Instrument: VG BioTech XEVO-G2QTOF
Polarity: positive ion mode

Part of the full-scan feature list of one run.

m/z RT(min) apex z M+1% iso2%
110.521 6.77 4.5e2 - - -
169.976 6.77 4.7e2 - - -
199.990 6.77 4.5e2 - - -
137.988 6.77 3.6e2 - - -
156.967 6.77 2.9e2 - - -
171.996 6.78 4.4e2 - - -
111.521 6.79 4.1e2 - - -
184.986 6.79 4.1e2 - - -
137.987 6.80 3.4e2 - - -
199.988 6.81 4.4e2 - - -
139.987 6.81 2.7e2 - - -
159.967 6.81 2.7e2 - - -
158.002 6.82 4.8e2 - - -
141.962 6.82 4.2e2 - - -
186.983 6.82 3.4e2 - - -
184.986 6.83 4.3e2 - - -
110.521 6.84 3.1e2 - - -
113.964 6.84 4.2e2 - - -
141.959 6.85 5.0e2 - - -
169.978 6.85 4.0e2 - - -
130.008 6.85 2.8e2 - - -
128.951 6.86 4.6e2 - - -
154.991 6.87 3.9e2 - - -
335.063 6.87 2.7e2 - - -
113.017 6.88 3.4e2 - - -
317.046 6.88 2.7e2 - - -
111.521 6.90 4.0e2 - - -
169.982 6.90 2.9e2 - - -
169.978 6.90 5.4e2 - - -
186.985 6.91 2.9e2 - - -
141.958 6.91 5.2e2 - - -
110.522 6.91 3.3e2 - - -
171.994 6.92 3.8e2 - - -
184.986 6.93 4.3e2 - - -
112.522 6.93 3.0e2 - - -
171.150 6.94 3.9e2 - - -
158.001 6.94 3.7e2 - - -
154.991 6.95 3.8e2 - - -
111.526 6.96 3.4e2 - - -
184.985 6.97 4.0e2 1 13 -
184.988 6.97 3.3e2 - - -
111.525 6.97 3.1e2 - - -
158.005 6.97 2.9e2 - - -
159.967 6.98 3.5e2 - - -
110.519 6.98 3.2e2 - - -
137.988 6.98 3.1e2 - - -
113.964 6.99 3.6e2 - - -
171.150 6.99 2.9e2 - - -
199.988 6.99 4.4e2 - - -
112.521 6.99 2.8e2 - - -
228.199 6.99 3.5e2 - - -
171.994 7.01 3.6e2 - - -
184.987 7.01 3.0e2 - - -
169.983 7.01 2.7e2 - - -
158.008 7.03 2.9e2 - - -
171.991 7.03 3.1e2 - - -
169.977 7.03 3.8e2 - - -
156.966 7.03 3.5e2 - - -
186.983 7.03 2.9e2 - - -
137.988 7.03 4.2e2 - - -
159.969 7.04 2.8e2 - - -
110.520 7.05 3.2e2 - - -
171.150 7.05 3.7e2 - - -
154.990 7.05 3.7e2 - - -
199.988 7.05 4.8e2 - - -
184.986 7.05 4.9e2 - - -
128.950 7.06 3.9e2 - - -
154.993 7.06 3.2e2 - - -
139.989 7.07 3.9e2 - - -
110.524 7.07 3.9e2 - - -
141.959 7.07 5.4e2 - - -
169.978 7.07 3.1e2 - - -
158.003 7.08 4.4e2 - - -
130.968 7.08 5.6e2 - - -
182.985 7.08 5.7e2 - - -
156.966 7.08 3.3e2 - - -
154.991 7.10 4.3e2 - - -
158.003 7.10 4.1e2 - - -
154.988 7.11 3.1e2 - - -
199.991 7.12 4.4e2 - - -
159.965 7.12 3.4e2 - - -
169.978 7.12 3.4e2 - - -
141.959 7.13 5.2e2 - - -
110.520 7.14 2.8e2 - - -
158.003 7.17 4.7e2 - - -
128.949 7.17 3.5e2 - - -
113.963 7.17 3.2e2 - - -
181.122 7.17 3.0e2 - - -
159.963 7.18 3.0e2 - - -
139.990 7.18 2.8e2 - - -
154.990 7.18 3.9e2 - - -
199.992 7.18 3.9e2 - - -
171.991 7.18 3.3e2 - - -
111.522 7.18 4.3e2 - - -
130.007 7.19 2.8e2 - - -
184.984 7.19 4.4e2 - - -
154.991 7.20 3.9e2 - - -
199.989 7.20 3.2e2 - - -
171.148 7.21 2.7e2 - - -
137.987 7.21 3.3e2 - - -
128.952 7.22 4.2e2 - - -
199.988 7.22 3.4e2 - - -
158.153 7.22 3.2e2 - - -
158.005 7.23 3.8e2 - - -
156.966 7.23 2.9e2 - - -
182.982 7.23 3.8e2 - - -
112.517 7.23 3.0e2 - - -
137.985 7.24 4.5e2 1 17 -
184.986 7.24 4.4e2 - - -
158.156 7.24 4.0e2 - - -
171.996 7.24 2.9e2 - - -
199.987 7.25 4.7e2 - - -
156.965 7.26 2.9e2 - - -
171.993 7.27 4.0e2 - - -
113.015 7.27 2.7e2 - - -
184.989 7.27 3.4e2 - - -
158.003 7.27 3.3e2 - - -
111.522 7.27 4.2e2 - - -
159.965 7.27 3.5e2 - - -
141.959 7.28 5.8e2 - - -
158.028 7.28 5.7e2 - - -
184.986 7.28 4.9e2 - - -
137.985 7.28 2.9e2 - - -
288.293 7.29 2.9e2 - - -
154.989 7.31 2.9e2 - - -
288.289 7.31 2.8e2 - - -
158.005 7.31 3.0e2 - - -
141.000 7.32 4.4e2 - - -
137.987 7.32 3.5e2 - - -
186.982 7.32 2.9e2 - - -
111.518 7.33 3.4e2 - - -
113.964 7.33 4.6e2 - - -
169.978 7.34 4.5e2 - - -
249.203 7.34 2.7e2 - - -
113.018 7.34 2.7e2 - - -
158.005 7.34 3.0e2 1 18 -
141.962 7.34 3.7e2 - - -
110.520 7.34 3.2e2 - - -
199.988 7.35 3.7e2 - - -
184.986 7.35 5.8e2 - - -
156.967 7.35 3.9e2 - - -
158.002 7.35 3.8e2 - - -
169.982 7.35 2.8e2 - - -
111.521 7.36 4.9e2 - - -
140.997 7.36 3.3e2 - - -
199.990 7.36 5.2e2 - - -
128.951 7.37 5.0e2 - - -
141.959 7.37 4.9e2 - - -
154.991 7.37 4.8e2 - - -
171.994 7.37 3.2e2 - - -
110.521 7.37 3.1e2 - - -
159.965 7.38 2.8e2 - - -
169.978 7.38 3.4e2 - - -
182.985 7.38 5.9e2 - - -
158.026 7.39 3.0e2 - - -
156.966 7.40 2.9e2 - - -
171.993 7.40 3.2e2 - - -
158.002 7.41 3.0e2 - - -
182.990 7.41 2.7e2 - - -
169.979 7.42 4.7e2 - - -
199.989 7.42 4.4e2 - - -
139.988 7.43 5.1e2 - - -
158.004 7.43 3.3e2 - - -
214.091 7.44 3.1e2 - - -
184.986 7.44 5.2e2 - - -
141.959 7.45 4.9e2 - - -
158.001 7.45 4.0e2 - - -
130.007 7.46 2.7e2 - - -
137.988 7.47 3.0e2 - - -
141.958 7.47 5.5e2 - - -
158.004 7.47 3.4e2 - - -
288.295 7.48 4.5e2 - - -
199.988 7.48 3.8e2 - - -
171.990 7.48 3.0e2 - - -
156.966 7.48 2.9e2 - - -
154.988 7.49 4.5e2 - - -
182.983 7.50 2.9e2 - - -
111.521 7.50 4.1e2 - - -
158.005 7.50 4.0e2 - - -
186.983 7.50 2.8e2 - - -
158.002 7.50 3.6e2 - - -
171.993 7.50 3.7e2 - - -
110.519 7.51 2.7e2 - - -
169.977 7.51 4.0e2 - - -
113.015 7.51 3.1e2 - - -
199.992 7.52 3.3e2 - - -
154.990 7.53 4.1e2 - - -
171.992 7.53 3.9e2 - - -
169.979 7.54 2.8e2 - - -
112.520 7.54 2.9e2 - - -
169.974 7.54 2.9e2 - - -
111.524 7.54 3.2e2 - - -
199.992 7.55 3.3e2 - - -
110.521 7.55 3.0e2 - - -
182.983 7.55 4.4e2 - - -
156.964 7.55 3.1e2 - - -
199.987 7.56 4.4e2 - - -
111.522 7.56 3.6e2 - - -
137.987 7.56 3.4e2 - - -
214.253 7.57 2.9e2 - - -
159.965 7.58 3.1e2 - - -
159.967 7.59 3.1e2 - - -
128.951 7.59 4.2e2 - - -
182.983 7.59 4.6e2 - - -
199.985 7.59 3.4e2 - - -
158.007 7.59 2.9e2 - - -
139.988 7.60 4.7e2 - - -
171.996 7.60 3.4e2 - - -
141.962 7.61 5.6e2 - - -
171.992 7.61 3.2e2 - - -
158.002 7.61 3.2e2 - - -
156.965 7.61 2.9e2 - - -
199.988 7.61 4.0e2 - - -
130.008 7.63 3.0e2 - - -
182.989 7.63 4.4e2 - - -
159.963 7.63 3.1e2 - - -
113.017 7.64 2.8e2 - - -
128.950 7.64 3.3e2 - - -
182.985 7.64 6.1e2 - - -
184.986 7.64 5.8e2 - - -
158.002 7.64 2.9e2 - - -
171.150 7.64 3.9e2 - - -
154.991 7.65 4.1e2 - - -
128.947 7.65 4.0e2 1 11 -
171.992 7.65 3.1e2 - - -
186.982 7.65 2.7e2 - - -
113.964 7.66 3.1e2 - - -
137.987 7.66 5.4e2 - - -
199.990 7.66 3.8e2 - - -
159.962 7.67 2.7e2 - - -
111.520 7.67 4.2e2 - - -
158.003 7.67 3.0e2 - - -
228.267 7.68 3.2e2 - - -
139.988 7.68 3.7e2 - - -
156.967 7.68 2.8e2 - - -
171.994 7.69 3.7e2 - - -
158.003 7.69 4.3e2 - - -
110.521 7.69 3.8e2 - - -
112.518 7.70 3.9e2 - - -
182.985 7.70 6.0e2 - - -
199.984 7.70 3.1e2 - - -
199.988 7.71 3.3e2 - - -
177.055 7.72 4.0e2 - - -
169.978 7.73 4.0e2 - - -
154.989 7.73 3.7e2 - - -
171.992 7.73 3.2e2 - - -
184.988 7.74 4.2e2 - - -
199.989 7.74 3.7e2 - - -
223.988 7.74 3.3e2 - - -
141.955 7.75 3.3e2 - - -
186.982 7.75 2.7e2 - - -
110.521 7.75 2.7e2 - - -
139.987 7.75 4.3e2 - - -
159.963 7.75 2.7e2 - - -
177.054 7.76 5.2e2 - - -
184.986 7.76 5.8e2 - - -
149.024 7.77 5.9e2 - - -
182.986 7.77 5.6e2 - - -
111.520 7.77 4.7e2 1 16 -
154.994 7.78 3.3e2 - - -
169.977 7.78 3.4e2 - - -
156.966 7.78 2.7e2 - - -
141.959 7.79 5.6e2 - - -
171.992 7.79 3.9e2 - - -
149.024 7.79 4.8e2 - - -
139.988 7.80 3.7e2 - - -
199.989 7.80 4.1e2 - - -
110.521 7.80 3.6e2 - - -
112.517 7.81 3.0e2 - - -
159.968 7.81 3.0e2 - - -
159.962 7.81 3.0e2 - - -
128.948 7.81 3.1e2 - - -
171.150 7.82 3.4e2 - - -
182.985 7.82 6.1e2 - - -
158.003 7.82 3.8e2 - - -
130.009 7.82 2.8e2 - - -
154.991 7.83 6.0e2 - - -
112.519 7.84 3.6e2 - - -
137.988 7.84 3.7e2 - - -
186.979 7.84 2.7e2 - - -
199.986 7.85 4.0e2 - - -
128.951 7.85 4.5e2 - - -
113.016 7.87 3.5e2 - - -
128.949 7.87 3.2e2 - - -
171.994 7.87 3.7e2 - - -
111.521 7.87 4.9e2 - - -
169.977 7.87 4.1e2 - - -
159.961 7.87 2.7e2 - - -
159.965 7.88 3.5e2 - - -
111.519 7.88 3.0e2 - - -
112.519 7.88 3.5e2 - - -
113.018 7.89 3.6e2 - - -
175.119 7.89 2.7e2 - - -
154.987 7.89 3.4e2 - - -
199.989 7.90 3.9e2 - - -
110.519 7.90 2.7e2 - - -
241.888 7.91 2.7e2 - - -
171.149 7.91 3.3e2 - - -
111.521 7.91 5.2e2 - - -
158.002 7.91 3.4e2 - - -
171.995 7.91 3.4e2 - - -
110.521 7.93 3.6e2 - - -
169.976 7.93 3.2e2 - - -
199.987 7.93 4.1e2 - - -
159.963 7.94 2.9e2 - - -
158.003 7.95 3.2e2 - - -
113.018 7.95 3.0e2 - - -
141.959 7.95 6.5e2 - - -
169.978 7.95 4.3e2 - - -
171.995 7.96 2.9e2 - - -
112.519 7.96 2.9e2 1 15 -
110.522 7.96 3.6e2 - - -
159.967 7.96 3.3e2 - - -
169.981 7.97 3.8e2 - - -
171.148 7.97 3.3e2 - - -
128.950 7.97 4.0e2 - - -
113.964 7.99 3.7e2 - - -
111.522 7.99 4.4e2 - - -
137.988 8.00 2.9e2 - - -
182.983 8.00 3.6e2 - - -
110.522 8.00 3.1e2 - - -
218.002 8.00 2.7e2 - - -
130.970 8.00 4.0e2 - - -
113.016 8.00 3.4e2 - - -
186.985 8.00 3.3e2 - - -
130.009 8.01 2.7e2 - - -
137.987 8.02 3.2e2 - - -
113.015 8.04 3.1e2 - - -
113.963 8.04 2.7e2 - - -
158.003 8.04 4.3e2 - - -
171.151 8.05 3.3e2 - - -
110.519 8.05 2.8e2 - - -
171.995 8.05 3.2e2 - - -
184.989 8.05 4.4e2 - - -
184.982 8.06 3.6e2 - - -
182.983 8.07 4.4e2 - - -
139.987 8.08 3.8e2 - - -
159.964 8.08 3.1e2 - - -
182.986 8.08 6.2e2 - - -
158.003 8.09 4.0e2 - - -
112.518 8.09 3.4e2 - - -
110.519 8.09 2.7e2 - - -
110.524 8.10 2.8e2 - - -
171.150 8.10 3.6e2 - - -
137.989 8.11 3.4e2 - - -
113.017 8.11 3.4e2 - - -
111.521 8.11 5.3e2 - - -
139.989 8.13 3.9e2 - - -
199.991 8.13 4.3e2 - - -
112.519 8.13 3.2e2 - - -
113.963 8.13 3.1e2 - - -
158.003 8.13 3.6e2 - - -
110.521 8.13 2.9e2 - - -
130.010 8.14 3.2e2 - - -
111.523 8.14 5.3e2 - - -
128.951 8.14 5.0e2 - - -
158.006 8.14 3.2e2 - - -
171.150 8.15 2.8e2 - - -
182.984 8.15 5.6e2 - - -
139.987 8.15 3.7e2 - - -
112.518 8.15 3.7e2 - - -
169.978 8.15 3.1e2 - - -
182.988 8.16 4.7e2 - - -
199.988 8.16 4.2e2 - - -
110.522 8.16 4.2e2 - - -
186.981 8.17 3.0e2 - - -
318.303 8.17 3.6e2 1 25 -
171.994 8.17 3.1e2 - - -
130.008 8.17 2.7e2 - - -
154.990 8.19 4.8e2 - - -
111.521 8.20 5.1e2 - - -
137.988 8.20 2.8e2 - - -
318.299 8.20 4.0e2 - - -
110.521 8.21 3.3e2 - - -
113.017 8.21 3.0e2 - - -
318.304 8.21 4.6e2 - - -
112.518 8.21 3.0e2 - - -
182.986 8.21 5.9e2 - - -
111.524 8.21 3.3e2 - - -
171.992 8.23 2.9e2 - - -
113.964 8.23 3.7e2 - - -
186.986 8.23 2.7e2 - - -
137.988 8.23 3.8e2 - - -
169.981 8.24 3.0e2 - - -
130.007 8.24 2.9e2 - - -
111.525 8.25 3.3e2 - - -
111.522 8.25 5.9e2 - - -
128.952 8.26 3.3e2 - - -
158.004 8.26 4.6e2 - - -
141.962 8.26 4.0e2 - - -
139.988 8.26 3.9e2 - - -
182.961 8.26 2.9e2 - - -
171.151 8.26 3.4e2 - - -
154.991 8.27 4.3e2 - - -
199.987 8.27 4.5e2 - - -
110.521 8.27 3.6e2 - - -
169.980 8.27 3.0e2 - - -
186.982 8.28 3.3e2 - - -
159.969 8.28 2.8e2 - - -
156.966 8.28 2.9e2 - - -
